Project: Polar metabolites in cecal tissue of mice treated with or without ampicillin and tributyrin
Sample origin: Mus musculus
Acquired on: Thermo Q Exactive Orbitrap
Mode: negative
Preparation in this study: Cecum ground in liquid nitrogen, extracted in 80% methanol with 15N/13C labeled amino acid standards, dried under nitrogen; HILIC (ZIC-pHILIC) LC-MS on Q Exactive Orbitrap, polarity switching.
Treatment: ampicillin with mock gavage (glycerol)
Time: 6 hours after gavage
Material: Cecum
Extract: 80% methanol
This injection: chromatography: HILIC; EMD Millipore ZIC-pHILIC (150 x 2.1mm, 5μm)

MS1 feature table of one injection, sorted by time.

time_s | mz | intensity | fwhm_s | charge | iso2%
954 | 202.997 | 6.3e4 | 34 | - | -
955 | 470.038 | 8.7e4 | 12 | 1 | -
956 | 60.009 | 1.1e5 | 15 | - | -
956 | 291.084 | 4.4e4 | 15 | - | -
956 | 598.037 | 1.5e5 | 12 | 1 | -
956 | 620.019 | 6.2e4 | 10 | 1 | -
956 | 553.048 | 5.8e4 | 12 | 1 | -
958 | 298.024 | 4.4e5 | 23 | 1 | 6
958 | 316.034 | 1.7e5 | 19 | - | -
958 | 105.019 | 1.1e5 | 10 | - | -
958 | 231.135 | 7.0e4 | 13 | - | -
958 | 529.118 | 4.8e5 | 15 | 1 | 5
958 | 515.056 | 2.1e5 | 13 | 1 | 4
958 | 647.065 | 2.0e5 | 10 | 1 | 6
958 | 750.059 | 1.7e5 | 10 | 1 | -
958 | 853.053 | 1.6e5 | 10 | 1 | -
958 | 533.067 | 1.2e5 | 13 | - | -
958 | 448.004 | 9.0e4 | 12 | - | -
958 | 622.061 | 7.3e4 | 10 | 1 | -
958 | 537.104 | 6.7e4 | 17 | 1 | -
958 | 531.051 | 6.3e4 | 13 | 1 | -
958 | 463.978 | 4.7e4 | 12 | - | -
960 | 258.038 | 2.7e5 | 15 | 1 | -
960 | 341.005 | 1.2e5 | 13 | - | -
960 | 68.014 | 6.3e4 | 13 | - | -
960 | 290.034 | 5.3e4 | 17 | - | -
960 | 92.007 | 4.5e4 | 112 | - | -
960 | 681.141 | 1.5e5 | 11 | 1 | -
960 | 493.997 | 5.2e4 | 17 | - | -
960 | 784.135 | 5.1e4 | 9 | 1 | -
960 | 504.000 | 4.8e4 | 13 | - | -
962 | 122.025 | 1.7e5 | 77 | - | -
962 | 166.015 | 1.2e5 | 19 | - | -
962 | 493.027 | 2.8e5 | 11 | 1 | -
962 | 534.065 | 1.4e5 | 13 | 1 | -
962 | 659.041 | 7.8e4 | 9 | 1 | -
962 | 549.133 | 6.6e4 | 13 | 1 | -
962 | 504.078 | 5.7e4 | 17 | 1 | -
962 | 548.060 | 5.6e4 | 11 | 1 | -
962 | 574.133 | 5.3e4 | 15 | - | -
962 | 461.078 | 4.8e4 | 13 | - | -
962 | 593.079 | 4.7e4 | 9 | - | -
964 | 171.041 | 2.2e5 | 15 | - | -
964 | 361.018 | 1.4e5 | 11 | - | -
964 | 379.028 | 5.2e4 | 17 | - | -
964 | 637.059 | 4.1e5 | 13 | 1 | 5
964 | 723.202 | 2.6e5 | 13 | 1 | 9
964 | 575.128 | 2.2e5 | 15 | 1 | 7
964 | 557.117 | 1.7e5 | 17 | 1 | -
964 | 848.095 | 1.3e5 | 13 | 1 | -
964 | 722.206 | 7.0e4 | 13 | - | -
964 | 613.051 | 5.6e4 | 19 | - | -
964 | 556.121 | 5.4e4 | 15 | - | -
964 | 714.197 | 5.0e4 | 19 | - | -
964 | 541.160 | 4.9e4 | 25 | - | -
966 | 92.007 | 4.5e4 | 56 | - | -
966 | 527.102 | 4.3e5 | 11 | 1 | -
966 | 573.112 | 2.5e5 | 17 | 1 | -
966 | 568.140 | 2.3e5 | 13 | 1 | 6
966 | 602.163 | 1.5e5 | 17 | - | -
966 | 561.148 | 1.1e5 | 15 | 1 | -
966 | 582.136 | 7.5e4 | 11 | 1 | -
966 | 572.116 | 7.1e4 | 17 | - | -
966 | 779.177 | 5.8e4 | 13 | 1 | -
966 | 670.058 | 5.2e4 | 17 | - | -
967 | 338.989 | 1.1e5 | 15 | - | -
967 | 232.010 | 9.3e4 | 22 | - | -
967 | 176.936 | 6.7e4 | 17 | - | -
968 | 654.083 | 8.6e4 | 18 | - | -
968 | 865.118 | 7.9e4 | 15 | 1 | -
969 | 421.064 | 3.5e5 | 13 | 1 | -
969 | 124.007 | 2.5e5 | 34 | - | -
969 | 211.026 | 1.6e5 | 17 | - | -
969 | 80.963 | 8.8e4 | 17 | - | -
970 | 501.031 | 1.8e5 | 13 | 1 | -
970 | 725.160 | 6.7e4 | 15 | 1 | -
970 | 529.061 | 4.5e4 | 17 | 1 | -
971 | 75.009 | 4.5e5 | 98 | - | -
971 | 289.995 | 1.3e5 | 13 | - | -
971 | 286.003 | 1.3e5 | 17 | - | -
971 | 102.970 | 7.5e4 | 13 | - | -
971 | 98.974 | 7.0e4 | 15 | - | -
971 | 124.965 | 6.4e4 | 15 | - | -
971 | 260.016 | 5.1e4 | 30 | - | -
971 | 632.072 | 1.1e5 | 17 | 1 | -
971 | 817.110 | 1.1e5 | 15 | - | -
971 | 460.086 | 8.7e4 | 15 | 1 | -
971 | 443.047 | 5.9e4 | 20 | - | -
973 | 73.002 | 1.8e5 | 15 | - | -
973 | 244.993 | 5.8e4 | 20 | - | -
973 | 118.999 | 5.3e4 | 32 | - | -
973 | 146.028 | 4.7e4 | 13 | - | -
973 | 605.117 | 1.3e5 | 18 | - | -
973 | 824.177 | 7.2e4 | 15 | 1 | -
973 | 623.204 | 6.1e4 | 20 | 1 | -
973 | 577.200 | 4.6e4 | 19 | 1 | -
975 | 107.036 | 2.7e5 | 11 | - | -
975 | 145.052 | 1.1e5 | 7 | - | -
975 | 132.057 | 8.4e4 | 11 | - | -
975 | 92.026 | 5.6e4 | 13 | - | -
975 | 136.052 | 4.7e4 | 13 | - | -
975 | 558.076 | 4.6e5 | 13 | 1 | 4
975 | 773.120 | 1.4e5 | 11 | 1 | -
975 | 562.083 | 1.4e5 | 13 | 1 | -
975 | 552.145 | 1.3e5 | 15 | 1 | -
975 | 769.111 | 9.3e4 | 13 | 1 | -
975 | 559.133 | 8.1e4 | 19 | 1 | -
975 | 534.093 | 5.3e4 | 15 | - | -
975 | 662.158 | 4.7e4 | 18 | 1 | -
977 | 387.114 | 2.5e5 | 19 | 1 | -
977 | 222.008 | 2.3e5 | 15 | - | -
977 | 359.062 | 1.8e5 | 20 | 1 | -
977 | 219.978 | 7.4e4 | 15 | - | -
977 | 341.109 | 6.3e4 | 17 | - | -
977 | 189.004 | 5.8e4 | 15 | - | -
977 | 351.048 | 5.0e4 | 13 | - | -
977 | 266.088 | 4.9e4 | 28 | - | -
977 | 163.040 | 4.8e4 | 19 | - | -
977 | 86.025 | 4.5e4 | 55 | - | -
977 | 441.069 | 1.2e5 | 32 | 1 | -
977 | 462.092 | 5.2e4 | 20 | - | -
977 | 703.103 | 5.1e4 | 11 | - | -
977 | 454.062 | 5.1e4 | 13 | - | -
978 | 243.027 | 3.1e5 | 15 | - | -
978 | 190.018 | 2.7e5 | 22 | - | -
978 | 167.997 | 6.8e4 | 15 | - | -
978 | 71.054 | 4.8e4 | 22 | - | -
978 | 278.034 | 4.4e4 | 34 | - | -
979 | 470.152 | 5.5e4 | 19 | 1 | -
980 | 115.044 | 3.7e5 | 22 | - | -
980 | 239.034 | 1.7e5 | 15 | - | -
980 | 68.051 | 1.3e5 | 24 | - | -
980 | 194.025 | 8.1e4 | 22 | - | -
980 | 220.988 | 5.5e4 | 40 | - | -
980 | 191.997 | 4.6e4 | 15 | - | -
981 | 488.059 | 1.0e5 | 13 | 1 | -
982 | 60.009 | 1.2e5 | 130 | - | -
983 | 482.128 | 2.1e5 | 11 | - | -
983 | 548.184 | 6.5e4 | 21 | 1 | -
983 | 502.178 | 5.2e4 | 25 | 1 | -
984 | 223.046 | 3.2e5 | 17 | 1 | -
984 | 281.031 | 1.2e5 | 15 | - | -
985 | 806.235 | 1.5e5 | 13 | 1 | 10
985 | 467.092 | 1.1e5 | 13 | 1 | -
985 | 485.102 | 4.8e4 | 12 | 1 | -
985 | 494.096 | 4.5e4 | 19 | - | -
986 | 294.083 | 2.6e5 | 30 | 1 | -
986 | 201.052 | 8.6e4 | 14 | - | -
986 | 399.046 | 8.5e4 | 19 | - | -
986 | 178.978 | 6.1e4 | 30 | - | -
986 | 276.083 | 5.5e4 | 12 | - | -
986 | 476.086 | 4.8e4 | 15 | 1 | 11
988 | 128.010 | 3.8e5 | 27 | - | -
988 | 207.999 | 8.4e4 | 15 | - | -
988 | 192.023 | 7.9e4 | 21 | - | -
988 | 231.028 | 7.4e4 | 15 | - | -
990 | 319.115 | 1.4e5 | 12 | 1 | -
990 | 131.035 | 1.2e5 | 17 | - | -
992 | 160.025 | 1.2e5 | 12 | - | -
992 | 185.007 | 6.5e4 | 31 | - | -
992 | 253.050 | 6.0e4 | 14 | - | -
992 | 233.078 | 5.9e4 | 14 | - | -
992 | 318.029 | 5.3e4 | 14 | - | -
992 | 644.182 | 4.9e4 | 14 | 1 | -
994 | 291.072 | 1.0e5 | 14 | - | -
994 | 147.019 | 5.6e4 | 17 | - | -
994 | 483.126 | 1.4e5 | 17 | 1 | 4
996 | 194.997 | 2.8e5 | 15 | 1 | -
996 | 103.999 | 2.0e5 | 41 | - | -
996 | 237.989 | 1.2e5 | 10 | - | -
996 | 459.032 | 4.9e4 | 12 | 1 | -
998 | 322.045 | 1.8e5 | 15 | 1 | -
998 | 221.060 | 8.1e4 | 19 | - | -
998 | 216.928 | 7.8e4 | 19 | - | -
998 | 174.947 | 7.5e4 | 19 | - | -
998 | 240.018 | 5.1e4 | 12 | - | -
998 | 453.070 | 1.3e5 | 21 | 1 | -
998 | 445.020 | 5.7e4 | 10 | 1 | -
1000 | 255.985 | 1.8e5 | 23 | - | -
1000 | 326.989 | 1.7e5 | 12 | - | -
1000 | 254.913 | 1.3e5 | 15 | - | -
1000 | 196.895 | 9.1e4 | 19 | - | -
1000 | 170.997 | 6.7e4 | 19 | - | -
1000 | 439.056 | 5.8e4 | 11 | 1 | -
1000 | 663.049 | 5.2e4 | 11 | 1 | -
1002 | 106.041 | 4.7e5 | 11 | - | -
1002 | 96.960 | 2.6e5 | 15 | - | -
1002 | 107.036 | 2.1e5 | 8 | - | -
1002 | 110.036 | 1.1e5 | 43 | - | -
1002 | 314.905 | 8.8e4 | 13 | - | -
1002 | 145.052 | 8.1e4 | 8 | - | -
1002 | 142.975 | 7.5e4 | 20 | - | -
1002 | 166.018 | 7.1e4 | 13 | - | -
1002 | 480.982 | 1.7e5 | 13 | 1 | 3
1002 | 489.042 | 7.2e4 | 15 | 1 | -
1002 | 610.800 | 4.9e4 | 9 | - | -
1004 | 210.008 | 1.4e5 | 13 | - | -
1004 | 256.977 | 1.3e5 | 21 | - | -
1004 | 88.988 | 1.1e5 | 90 | - | -
1004 | 196.951 | 9.3e4 | 13 | - | -
1004 | 158.925 | 5.3e4 | 11 | - | -
1004 | 178.940 | 4.9e4 | 15 | - | -
1004 | 512.823 | 1.7e5 | 11 | 1 | -
1004 | 454.977 | 5.1e4 | 11 | - | -
1005 | 357.000 | 2.5e5 | 13 | 1 | -
1005 | 167.002 | 1.6e5 | 13 | - | -
1005 | 334.880 | 8.3e4 | 15 | - | -
1005 | 256.986 | 5.6e4 | 23 | - | -
1005 | 80.963 | 5.2e4 | 15 | - | -
1005 | 125.900 | 4.5e4 | 15 | - | -
1006 | 699.117 | 1.7e5 | 15 | 1 | 6
1006 | 519.052 | 1.2e5 | 11 | 1 | -
1006 | 738.985 | 5.1e4 | 11 | 1 | -
1006 | 537.063 | 5.0e4 | 15 | 1 | -
1007 | 387.115 | 1.8e5 | 18 | - | -
1007 | 341.109 | 9.4e4 | 15 | - | -
1007 | 261.038 | 6.6e4 | 13 | - | -
1007 | 195.992 | 5.8e4 | 20 | - | -
1007 | 433.044 | 5.0e4 | 20 | - | -
1008 | 541.030 | 4.5e5 | 18 | 1 | 10
1008 | 549.168 | 2.8e5 | 20 | 1 | -
1008 | 525.035 | 1.1e5 | 16 | 1 | 9
1008 | 443.141 | 7.7e4 | 20 | 1 | -
1008 | 480.156 | 6.1e4 | 16 | 1 | -
1009 | 84.009 | 4.2e5 | 120 | - | -
1009 | 97.001 | 5.5e4 | 24 | - | -
1009 | 439.086 | 2.9e5 | 13 | 1 | -
1009 | 597.056 | 1.5e5 | 16 | 1 | 6
1011 | 266.967 | 6.2e4 | 13 | - | -
1011 | 519.157 | 6.7e4 | 35 | - | -
1011 | 497.115 | 6.0e4 | 22 | 1 | -
1013 | 168.991 | 4.8e5 | 16 | - | -
1013 | 182.997 | 2.0e5 | 14 | - | -
1013 | 262.057 | 6.3e4 | 22 | - | -
1013 | 806.234 | 1.1e5 | 20 | 1 | -
1013 | 673.201 | 7.5e4 | 18 | - | -
1014 | 133.064 | 1.5e5 | 7 | - | -
1015 | 560.140 | 3.0e5 | 18 | 1 | 7
1015 | 701.192 | 6.1e4 | 18 | 1 | 34
1016 | 203.104 | 9.5e4 | 13 | - | -
1016 | 154.087 | 6.4e4 | 125 | - | -
1017 | 691.212 | 2.2e5 | 20 | 1 | 13
1017 | 835.214 | 6.1e4 | 13 | 1 | -
1017 | 690.215 | 5.9e4 | 18 | - | -
1017 | 669.206 | 4.7e4 | 14 | 2 | -
1017 | 831.180 | 4.6e4 | 20 | 1 | -
1018 | 132.966 | 1.9e5 | 9 | - | -
1018 | 59.014 | 1.1e5 | 9 | - | -
1018 | 353.073 | 7.5e4 | 20 | - | -
1018 | 779.208 | 6.8e4 | 18 | 1 | -
1018 | 795.182 | 4.5e4 | 20 | 1 | -
1020 | 124.007 | 2.5e5 | 7 | - | -
1020 | 230.991 | 8.4e4 | 16 | - | -
1020 | 125.901 | 5.5e4 | 7 | - | -
1020 | 274.076 | 4.9e4 | 59 | - | -
1020 | 629.135 | 2.2e5 | 16 | 1 | 8
1020 | 799.237 | 1.9e5 | 13 | 1 | 15
1022 | 72.993 | 4.0e5 | 18 | - | -
1022 | 274.025 | 2.6e5 | 13 | - | -
1022 | 159.011 | 5.1e4 | 18 | - | -
1023 | 106.041 | 3.0e5 | 5 | - | -
1023 | 133.064 | 2.1e5 | 15 | - | -
1023 | 132.963 | 1.9e5 | 9 | - | -
1023 | 289.033 | 1.6e5 | 16 | - | -
1023 | 349.022 | 9.6e4 | 16 | - | -
1023 | 59.014 | 8.4e4 | 9 | - | -
1025 | 126.031 | 3.9e5 | 212 | - | -
1025 | 73.001 | 3.5e5 | 15 | - | -
1025 | 118.051 | 1.8e5 | 46 | - | -
1027 | 153.000 | 1.1e5 | 29 | - | -
1027 | 92.007 | 4.7e4 | 130 | - | -
1027 | 772.219 | 7.4e4 | 30 | 1 | -
1029 | 189.052 | 7.2e4 | 15 | - | -
1029 | 61.008 | 4.5e4 | 31 | - | -
1029 | 573.964 | 3.5e5 | 17 | 1 | 16
1029 | 603.966 | 1.4e5 | 13 | 1 | -
1031 | 73.002 | 1.7e5 | 9 | - | -
1031 | 96.960 | 9.5e4 | 22 | - | -
1031 | 254.913 | 6.4e4 | 36 | - | -
1031 | 192.051 | 6.2e4 | 11 | - | -
1031 | 228.071 | 4.8e4 | 11 | - | -
1031 | 625.950 | 1.8e5 | 17 | 1 | -
1031 | 641.922 | 9.7e4 | 17 | - | -
1031 | 723.915 | 7.6e4 | 15 | 1 | 13
1033 | 181.072 | 6.9e4 | 230 | - | -
1033 | 260.125 | 4.7e4 | 15 | - | -
1033 | 527.971 | 1.2e5 | 19 | - | -
1033 | 543.945 | 7.6e4 | 17 | - | -
1033 | 790.213 | 6.0e4 | 15 | 1 | -
1035 | 402.995 | 3.7e5 | 17 | 1 | -
1035 | 289.115 | 7.1e4 | 15 | - | -
1035 | 196.895 | 6.4e4 | 21 | - | -
1036 | 296.008 | 2.6e5 | 50 | - | -
1036 | 277.002 | 8.2e4 | 13 | - | -
1036 | 194.997 | 5.2e4 | 17 | - | -
1037 | 663.025 | 5.5e4 | 15 | - | -
1038 | 193.035 | 1.6e5 | 19 | 1 | -
1038 | 242.997 | 5.2e4 | 13 | - | -
1038 | 371.062 | 4.8e4 | 13 | - | -
1038 | 149.045 | 4.6e4 | 21 | - | -
1039 | 685.008 | 2.0e5 | 15 | 1 | -
1039 | 587.031 | 1.3e5 | 17 | 1 | 7
1039 | 700.982 | 1.1e5 | 15 | 1 | 11
1039 | 603.004 | 8.1e4 | 15 | 1 | -
1039 | 782.985 | 5.0e4 | 17 | - | -
1039 | 591.046 | 4.6e4 | 17 | - | -
1040 | 261.007 | 1.2e5 | 19 | - | -
1040 | 111.009 | 9.7e4 | 11 | - | -
1040 | 73.002 | 9.5e4 | 8 | - | -
1040 | 363.055 | 5.4e4 | 15 | - | -
1041 | 640.140 | 4.7e4 | 13 | - | -
1042 | 170.997 | 4.7e4 | 25 | - | -
1042 | 481.050 | 1.2e5 | 15 | 1 | -
1042 | 460.028 | 7.6e4 | 17 | 1 | -
1042 | 525.035 | 4.5e4 | 25 | - | -
1044 | 362.051 | 4.3e5 | 19 | - | -
1044 | 106.041 | 2.3e5 | 11 | - | -
1044 | 107.036 | 8.5e4 | 10 | - | -
1044 | 202.997 | 6.6e4 | 70 | - | -
1044 | 294.083 | 5.9e4 | 21 | - | -
1046 | 258.992 | 7.1e4 | 23 | - | -
1046 | 423.022 | 4.5e4 | 13 | - | -
1048 | 242.034 | 1.0e5 | 21 | - | -
1048 | 610.167 | 4.4e5 | 17 | 1 | 6
1048 | 439.054 | 2.9e5 | 14 | 1 | 3
1048 | 455.086 | 1.1e5 | 14 | 1 | 3
1050 | 152.986 | 4.5e5 | 17 | - | -
1050 | 117.019 | 1.8e5 | 39 | - | -
1050 | 59.014 | 5.3e4 | 10 | - | -
1050 | 742.069 | 2.8e5 | 17 | 1 | 7
1050 | 536.069 | 8.7e4 | 14 | 1 | 7
1050 | 652.172 | 7.6e4 | 16 | 1 | 10
1050 | 620.021 | 6.2e4 | 17 | 1 | -
1052 | 182.997 | 1.7e5 | 17 | - | -
1052 | 118.051 | 1.5e5 | 19 | - | -
1052 | 404.014 | 7.2e4 | 15 | - | -
1052 | 420.045 | 6.0e4 | 12 | - | -
1054 | 79.957 | 4.5e4 | 10 | - | -
1054 | 317.099 | 4.5e4 | 16 | - | -
1054 | 551.071 | 4.8e4 | 19 | 1 | -
1054 | 467.045 | 4.7e4 | 16 | 1 | -
1056 | 175.036 | 1.2e5 | 16 | - | -
1056 | 241.060 | 9.0e4 | 37 | - | -
1056 | 174.947 | 6.6e4 | 60 | - | -
1056 | 519.053 | 1.3e5 | 14 | 1 | 9
1056 | 456.023 | 8.9e4 | 12 | 1 | -
1058 | 221.030 | 1.8e5 | 16 | 1 | -
1058 | 356.999 | 1.1e5 | 17 | - | -
1058 | 216.928 | 6.5e4 | 67 | - | -
1058 | 381.985 | 5.3e4 | 17 | - | -
1059 | 106.041 | 3.1e5 | 8 | - | -
1061 | 88.041 | 1.3e5 | 14 | - | -
1061 | 213.008 | 1.3e5 | 21 | - | -
1061 | 122.025 | 1.2e5 | 41 | - | -
1061 | 254.991 | 5.1e4 | 16 | - | -
1062 | 515.126 | 9.0e4 | 27 | 1 | -
1062 | 445.016 | 8.7e4 | 17 | 1 | -
1063 | 217.976 | 1.5e5 | 17 | - | -
1063 | 318.094 | 7.0e4 | 16 | - | -
1063 | 185.989 | 5.3e4 | 23 | - | -
1063 | 116.929 | 5.2e4 | 58 | - | -
1065 | 275.089 | 1.1e5 | 14 | 1 | -
1065 | 188.982 | 5.3e4 | 23 | - | -
1065 | 307.151 | 4.6e4 | 25 | - | -
1067 | 395.023 | 1.4e5 | 16 | 1 | -
1067 | 111.009 | 1.2e5 | 29 | - | -
1067 | 72.993 | 6.3e4 | 40 | - | -
1067 | 370.979 | 5.6e4 | 14 | - | -
1067 | 225.007 | 5.3e4 | 25 | - | -
1068 | 827.269 | 3.9e5 | 19 | 1 | 11
1068 | 873.275 | 2.2e5 | 19 | 1 | 10
1069 | 118.999 | 2.7e5 | 25 | 1 | -
1069 | 427.053 | 5.7e4 | 14 | - | -
1069 | 100.988 | 5.6e4 | 8 | - | -
1070 | 765.102 | 5.9e4 | 21 | 2 | -
1071 | 59.014 | 5.0e4 | 69 | - | -
1073 | 165.040 | 4.5e5 | 31 | - | -
1073 | 106.041 | 2.9e5 | 8 | - | -
1073 | 210.034 | 2.6e5 | 25 | 1 | -
1073 | 261.073 | 2.5e5 | 16 | 1 | -
1073 | 243.062 | 2.3e5 | 18 | 1 | -
1073 | 371.538 | 1.5e5 | 14 | 2 | -
1073 | 291.018 | 1.3e5 | 18 | 1 | -
1073 | 107.036 | 1.1e5 | 8 | - | -
1073 | 146.961 | 5.2e4 | 74 | - | -
1073 | 475.061 | 1.1e5 | 12 | 1 | 4
1075 | 170.991 | 2.3e5 | 21 | - | -
1075 | 120.994 | 7.2e4 | 19 | - | -
1075 | 554.063 | 7.5e4 | 18 | 2 | -
1075 | 766.067 | 5.3e4 | 18 | 1 | 7
1077 | 289.068 | 4.1e5 | 16 | 1 | -
1077 | 124.007 | 9.5e4 | 19 | - | -
1077 | 134.018 | 4.6e4 | 29 | - | -
1077 | 643.118 | 1.4e5 | 16 | 1 | 15
1077 | 546.076 | 1.1e5 | 16 | 2 | -
1079 | 271.057 | 3.0e5 | 16 | 1 | -
1079 | 118.051 | 1.3e5 | 18 | - | -
1079 | 149.009 | 1.0e5 | 17 | - | -
1079 | 230.997 | 8.1e4 | 17 | - | -
1079 | 100.988 | 7.0e4 | 13 | - | -
